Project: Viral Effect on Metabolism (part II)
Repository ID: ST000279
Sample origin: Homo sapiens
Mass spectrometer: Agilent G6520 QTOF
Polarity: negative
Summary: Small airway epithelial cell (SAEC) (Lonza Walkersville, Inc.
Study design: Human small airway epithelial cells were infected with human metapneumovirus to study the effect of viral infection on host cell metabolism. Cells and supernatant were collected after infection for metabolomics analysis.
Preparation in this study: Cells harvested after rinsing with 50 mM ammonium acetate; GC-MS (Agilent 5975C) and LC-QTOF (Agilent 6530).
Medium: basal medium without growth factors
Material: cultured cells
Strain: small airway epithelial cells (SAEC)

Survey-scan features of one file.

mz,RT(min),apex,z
275.123,13.95,1.1e4,1
285.046,14.09,5.2e3,-
154.915,14.10,3.8e3,-
249.027,14.19,4.9e3,-
247.048,14.20,6.4e3,-
390.253,14.22,4.7e3,-
449.289,14.24,3.6e3,-
459.310,14.27,5.1e3,-
175.043,14.40,1.1e5,-
253.021,14.40,6.0e3,-
381.987,14.67,6.7e3,1
366.013,14.69,1.6e4,1
387.996,14.69,4.3e3,-
350.039,14.70,1.0e4,1
177.041,14.70,6.6e3,-
344.031,14.72,6.7e4,1
657.122,14.72,1.1e4,1
128.035,14.72,1.0e4,-
228.098,14.72,8.6e3,-
260.088,14.72,6.3e3,-
160.007,14.72,5.2e3,-
711.052,14.72,4.7e3,1
613.158,14.72,4.4e3,1
306.076,14.74,1.4e6,1
328.058,14.74,9.5e4,1
272.088,14.74,5.6e4,1
635.140,14.74,5.1e4,1
651.114,14.74,3.6e4,1
673.096,14.74,1.6e4,1
254.076,14.74,8.6e3,-
288.065,14.74,7.4e3,-
695.078,14.74,5.9e3,-
145.062,14.74,3.9e3,-
143.046,14.75,1.3e4,1
689.069,14.75,5.4e3,-
210.088,14.75,4.5e3,-
403.970,14.80,3.6e3,-
248.973,14.94,1.8e4,1
172.036,15.00,2.2e4,2
345.079,15.00,2.2e4,-
367.061,15.02,7.2e3,-
383.035,15.02,4.7e3,1
173.033,15.04,3.7e3,-
220.887,15.07,3.6e3,-
253.021,15.09,6.1e3,1
233.046,15.17,5.4e3,-
204.913,15.24,5.1e3,-
329.031,15.32,1.1e4,1
188.056,15.40,3.1e4,1
174.042,15.44,1.7e4,-
210.029,15.44,1.1e4,-
232.011,15.44,6.2e3,-
161.045,15.50,1.3e4,1
238.979,15.52,4.4e3,-
147.030,15.54,1.1e4,1
353.049,15.54,5.2e3,-
613.139,15.55,7.3e3,1
115.004,15.62,3.4e4,1
71.014,15.62,7.6e3,-
152.047,15.62,3.8e3,-
133.014,15.64,1.5e5,1
112.041,15.67,8.8e3,1
188.981,15.69,6.6e3,-
229.013,15.77,6.4e3,-
628.055,15.79,1.4e4,1
644.029,15.79,8.8e3,1
606.073,15.80,7.7e4,1
171.006,15.80,5.7e3,-
302.534,15.84,3.6e3,2
265.043,15.87,5.6e4,1
289.033,15.87,5.3e3,-
264.040,15.87,3.7e3,-
96.970,15.89,6.4e3,-
145.015,15.89,4.0e3,-
565.046,15.90,1.0e5,1
259.022,15.90,3.7e4,1
587.028,15.92,1.5e4,1
603.002,15.92,1.0e4,1
425.079,16.04,1.1e4,1
664.116,16.04,5.3e3,1
346.055,16.22,2.8e4,1
77.040,16.32,4.5e4,1
202.975,16.32,8.8e3,1
165.020,16.34,8.0e5,1
121.030,16.34,7.0e5,1
353.027,16.34,1.2e4,1
187.001,16.35,1.7e4,1
588.073,16.50,5.1e3,1
604.067,16.55,3.7e3,1
174.951,16.75,4.7e3,-
649.100,16.82,4.4e3,1
633.125,16.84,7.1e3,1
611.143,16.85,3.5e4,1
305.067,16.85,4.1e3,2
982.994,17.29,2.1e4,1
1033.988,17.29,9.6e3,1
1040.036,17.29,8.9e3,1
955.971,17.29,5.2e3,-
247.055,17.30,5.5e3,-
304.078,17.52,5.9e3,-
249.019,17.59,3.5e3,-
447.273,17.62,3.7e3,-
982.994,17.72,2.3e4,1
1176.235,17.72,5.9e3,1
955.971,17.72,4.9e3,-
996.011,17.72,4.1e3,1
435.286,17.72,3.7e3,-
256.236,17.74,3.8e3,-
275.017,17.75,5.9e3,-
116.026,17.80,9.2e3,-
422.086,17.80,4.8e3,1
197.040,17.82,8.2e4,1
191.020,17.82,5.1e4,1
111.009,17.84,3.8e3,-
616.981,17.95,4.7e3,1
601.007,17.97,7.1e3,1
579.026,17.99,3.9e4,1
402.993,17.99,3.9e3,-
581.368,18.07,6.8e3,-
434.296,18.10,6.5e3,-
184.986,18.10,3.7e3,-
402.010,18.35,5.2e3,-
433.295,18.45,2.1e4,-
402.993,18.60,1.1e4,1
426.021,18.72,1.1e5,1
448.002,18.74,1.4e4,1
441.039,18.74,1.4e4,-
463.976,18.74,7.9e3,1
253.020,18.92,4.2e3,-
407.279,18.97,1.5e4,-
232.924,19.02,7.1e3,-
154.947,19.05,2.3e4,-
275.220,19.09,1.4e4,1
247.055,19.09,3.9e3,-
285.046,19.10,4.4e3,-
173.958,19.14,4.1e3,-
136.937,19.15,6.8e3,-
172.958,19.19,3.5e4,-
320.061,19.25,5.0e4,1
302.051,19.25,2.9e4,1
342.043,19.25,1.2e4,1
358.017,19.25,7.4e3,1
240.051,19.29,6.2e3,1
338.988,19.34,3.2e4,1
408.300,19.40,3.8e3,-
172.968,19.42,4.1e4,-
207.081,19.42,3.4e4,1
275.234,19.44,1.6e4,1
434.317,19.44,6.3e3,-
581.394,19.44,6.3e3,-
174.967,19.44,4.5e3,-
177.052,19.44,4.0e3,-
447.295,19.44,3.6e3,-
116.970,19.44,3.5e3,-
407.299,19.45,1.5e4,-
136.945,19.45,6.9e3,1
805.985,19.50,5.4e4,-
982.993,19.50,3.3e4,1
1033.987,19.50,1.3e4,1
1040.036,19.50,1.1e4,1
1176.234,19.50,9.7e3,1
996.010,19.50,8.7e3,-
955.973,19.50,6.3e3,-
120.038,19.50,4.9e3,-
967.998,19.50,4.8e3,-
281.249,19.50,4.0e3,-
442.016,19.52,1.2e4,-
285.046,19.55,3.6e3,-
449.290,19.59,3.6e3,-
121.030,19.62,9.4e4,-
434.297,19.64,6.0e3,-
481.976,19.80,2.0e4,-
503.954,19.82,4.9e3,-
122.033,19.84,8.4e3,-
77.040,19.85,7.1e3,-
165.019,19.90,1.1e5,-
482.960,19.90,3.3e4,1
504.938,19.92,8.9e3,-
402.994,19.92,4.2e3,-
744.083,19.94,4.7e3,1
371.537,19.94,3.7e3,-
134.047,20.02,3.7e3,1
587.971,20.05,5.1e3,-
549.945,20.07,6.6e3,1
263.475,20.07,4.3e3,-
346.055,20.09,3.5e3,-
565.927,20.10,5.6e3,1
527.963,20.12,4.2e4,1
505.987,20.14,1.6e5,-
306.076,20.14,6.2e3,1
516.973,20.14,4.2e3,1
338.988,20.14,3.9e3,-
426.021,20.15,1.7e4,-
543.942,20.19,1.4e4,-
506.989,20.20,2.2e4,1
166.023,20.22,1.0e4,-
543.958,21.17,8.7e3,1
521.981,21.19,3.3e4,1
442.015,21.19,4.4e3,1
264.951,22.27,5.8e3,-
210.918,22.94,4.3e3,-
247.054,23.10,4.1e3,-
116.962,23.40,5.0e3,-
247.056,23.42,4.3e3,-
210.921,23.45,3.7e3,1
208.935,24.10,3.9e3,-
474.841,24.14,4.1e3,-
396.864,24.20,7.5e3,-
247.055,24.40,4.2e3,-
337.898,24.47,4.3e3,-
286.912,24.75,4.4e3,1
336.898,24.89,1.6e4,-
335.901,25.02,4.3e3,-
982.994,25.07,2.3e4,1
1033.988,25.07,1.2e4,1
1176.232,25.07,6.1e3,1
996.011,25.07,5.4e3,1
955.971,25.07,5.3e3,1
310.901,25.10,6.1e3,-
258.921,25.12,9.4e3,-
210.919,25.12,4.1e3,-
186.975,25.12,3.7e3,-
233.924,25.22,4.2e3,-
194.940,25.49,6.6e3,-
247.053,25.87,4.0e3,-
247.056,26.07,4.3e3,-
292.891,26.10,1.2e4,-
232.924,26.33,2.5e4,-
234.923,26.48,3.9e3,-
156.947,26.50,5.4e3,-
174.956,26.55,8.9e3,-
247.053,26.55,4.4e3,1
154.947,26.58,6.3e4,-
173.958,26.58,1.1e4,-
136.937,26.60,1.8e4,-
155.947,26.60,7.2e3,-
172.958,26.62,9.7e4,-
271.031,26.73,6.1e3,-
318.262,26.77,4.2e3,-
407.280,26.80,2.5e4,1
315.253,26.80,4.9e3,-
433.296,26.82,4.1e4,-
416.269,26.82,6.8e3,-
230.989,26.82,5.7e3,-
591.336,26.82,4.4e3,-
275.221,26.83,2.4e4,1
447.275,26.83,6.0e3,-
609.352,26.83,4.7e3,-
449.290,26.85,6.5e3,-
607.384,26.85,6.3e3,-
476.335,26.85,5.9e3,-
434.297,26.87,1.2e4,-
459.310,26.87,5.8e3,-
390.254,26.88,8.8e3,-
280.984,26.88,8.2e3,-
450.313,26.88,3.6e3,-
330.984,26.90,8.4e3,-
235.182,26.90,6.7e3,-
435.286,26.90,6.1e3,-
394.975,26.90,5.1e3,-
581.369,26.92,1.2e4,1
473.283,26.92,4.5e3,1
461.295,26.93,5.4e3,1
380.976,26.93,5.2e3,-
599.378,26.93,4.1e3,1
444.973,26.93,4.1e3,-
583.344,26.95,3.6e3,-
265.149,26.98,4.9e4,1
281.249,27.00,8.6e3,1
196.996,27.00,3.7e3,-
293.180,27.05,2.4e4,1
227.203,27.05,5.2e3,1
248.974,27.07,7.9e4,1
174.060,27.07,3.9e3,-
321.210,27.10,6.1e3,1
202.055,27.12,3.6e3,-
253.021,27.22,1.0e4,-
249.026,27.52,5.6e3,-
271.029,27.95,3.9e3,-
330.988,28.05,3.7e3,-
249.023,28.13,5.6e3,-
249.024,28.97,6.3e3,-
249.028,29.25,6.4e3,-
249.024,29.48,6.8e3,-
249.027,29.73,6.9e3,-
325.020,29.80,5.2e3,-
330.985,30.45,4.1e3,-
249.027,30.72,7.5e3,-
249.025,31.07,7.3e3,-
249.027,31.83,7.8e3,1
325.020,32.18,4.8e3,-
249.025,32.58,7.6e3,-
230.990,32.77,3.5e3,-
955.971,33.08,9.4e3,1
1176.235,33.08,8.4e3,-
249.028,33.37,7.6e3,-
230.991,33.78,3.6e3,-
249.029,33.98,7.2e3,1
